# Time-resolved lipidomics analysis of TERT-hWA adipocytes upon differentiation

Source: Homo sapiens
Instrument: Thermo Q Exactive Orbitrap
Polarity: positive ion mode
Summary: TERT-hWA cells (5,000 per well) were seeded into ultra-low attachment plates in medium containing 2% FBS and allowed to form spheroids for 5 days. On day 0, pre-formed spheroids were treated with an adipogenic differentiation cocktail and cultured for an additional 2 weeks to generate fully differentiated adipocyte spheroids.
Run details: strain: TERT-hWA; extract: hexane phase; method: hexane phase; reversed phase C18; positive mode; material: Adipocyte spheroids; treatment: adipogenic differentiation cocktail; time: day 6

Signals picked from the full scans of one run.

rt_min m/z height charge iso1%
10.18 1063.550 3.2e5 1 82
10.18 513.301 3.1e5 - -
10.18 1042.621 2.9e5 1 71
10.32 808.552 2.9e5 1 58
10.36 509.505 5.5e5 1 37
10.41 571.379 1.6e6 1 45
10.41 616.437 6.0e5 1 42
10.41 588.406 5.2e5 1 38
10.41 553.424 3.1e5 1 40
10.50 658.520 1.8e6 1 47
10.50 630.489 9.0e5 1 47
10.50 376.396 8.8e5 1 31
10.50 393.315 6.4e5 1 31
10.50 531.442 4.8e5 1 38
10.50 383.205 3.6e5 1 21
10.54 492.442 7.4e5 1 34
10.54 369.352 3.7e5 1 27
10.54 490.426 3.0e5 1 35
10.58 513.371 1.3e6 1 34
10.58 497.397 6.1e5 1 36
10.58 853.379 3.9e5 1 56
10.67 587.465 2.2e6 1 38
10.67 582.510 1.6e6 1 39
10.67 301.141 7.5e5 - -
10.67 603.439 4.8e5 - -
10.67 561.450 4.0e5 - -
10.72 608.526 3.5e5 1 37
10.76 563.467 7.7e5 1 40
10.81 694.496 2.4e6 1 45
10.81 750.524 3.9e5 1 65
10.81 796.564 3.7e5 1 67
10.81 680.402 3.1e5 - -
10.85 663.454 1.4e8 1 46
10.85 680.480 1.3e8 1 47
10.85 708.511 5.9e7 1 49
10.85 685.435 2.5e7 1 46
10.85 764.574 1.5e7 1 52
10.85 723.510 5.9e6 1 51
10.85 750.558 5.3e6 1 55
10.85 736.542 3.1e6 1 55
